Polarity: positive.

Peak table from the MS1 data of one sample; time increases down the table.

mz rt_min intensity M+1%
525.124 5.31 6.8e1 32
215.185 5.31 6.1e1 -
522.250 5.31 5.7e1 39
415.153 5.31 3.3e1 -
565.163 5.31 3.1e1 -
1041.195 5.31 3.0e1 -
759.216 5.31 2.8e1 -
999.233 5.31 2.4e1 -
1501.322 5.32 3.6e1 92
999.250 5.32 3.2e1 -
536.266 5.34 2.3e1 -
351.072 5.34 4.9e1 -
191.143 5.35 8.4e1 -
133.100 5.35 6.3e1 -
416.266 5.35 4.8e1 -
209.153 5.35 2.6e1 -
815.203 5.36 5.6e1 -
993.274 5.36 2.8e1 -
177.128 5.36 2.6e1 -
149.134 5.37 2.6e1 -
837.260 5.40 3.6e1 -
185.118 5.40 2.2e1 -
835.258 5.40 7.5e1 -
836.278 5.40 3.4e1 -
186.956 5.40 3.0e1 -
867.273 5.40 2.2e1 -
113.963 5.41 4.5e1 -
520.231 5.41 4.3e1 -
449.107 5.43 3.5e1 -
261.070 5.45 4.3e1 -
776.232 5.45 2.1e1 -
422.094 5.45 2.3e1 -
491.118 5.47 5.3e1 -
437.158 5.48 3.5e1 -
492.132 5.48 2.6e1 -
686.186 5.48 2.2e1 -
283.156 5.49 6.3e1 -
509.138 5.49 5.4e1 -
392.256 5.49 3.0e1 -
741.212 5.50 4.1e1 -
742.202 5.50 2.2e1 -
401.155 5.51 2.6e1 -
830.209 5.51 2.7e1 -
745.201 5.53 9.9e1 -
331.081 5.53 8.4e1 -
736.228 5.53 4.6e1 -
790.154 5.53 4.0e1 -
963.275 5.53 3.8e1 -
769.211 5.53 2.6e1 -
737.217 5.53 2.6e1 -
782.283 5.53 2.5e1 -
714.199 5.54 8.8e1 -
711.192 5.54 8.4e1 -
775.199 5.54 4.6e1 -
514.142 5.54 4.3e1 -
672.195 5.54 3.3e1 -
653.182 5.54 2.1e1 -
680.204 5.54 2.1e1 -
837.156 5.55 2.8e1 -
177.054 5.55 2.7e1 -
447.225 5.55 2.6e1 -
803.235 5.56 7.5e1 -
823.216 5.56 2.9e1 -
835.267 5.57 7.6e1 -
597.163 5.57 4.8e1 -
511.181 5.57 4.4e1 -
713.241 5.57 2.3e1 -
793.196 5.57 2.2e1 -
713.227 5.58 2.7e1 -
271.192 5.59 2.8e1 -
285.166 5.60 2.2e1 -
431.165 5.61 4.2e1 -
497.203 5.62 3.6e1 -
741.221 5.63 5.0e1 39
111.018 5.64 4.2e1 -
469.232 5.64 3.9e1 -
599.306 5.66 5.0e1 -
563.280 5.66 2.8e1 -
419.148 5.67 6.1e1 -
141.960 5.67 3.7e1 -
804.262 5.67 3.5e1 -
437.158 5.68 5.2e1 -
429.109 5.68 3.4e1 -
405.121 5.70 6.8e1 -
589.149 5.70 5.7e1 -
285.171 5.71 5.2e1 -
711.192 5.73 8.9e1 -
130.967 5.73 5.5e1 -
671.202 5.73 2.9e1 -
789.252 5.73 2.3e1 -
461.202 5.76 3.8e1 -
511.177 5.76 2.8e1 -
253.141 5.77 3.2e1 -
331.080 5.78 9.4e1 -
330.071 5.79 2.2e1 -
925.081 5.80 5.1e1 -
719.217 5.84 7.3e1 40
556.157 5.84 2.6e1 -
801.216 5.84 2.8e1 -
141.961 5.86 4.4e1 -
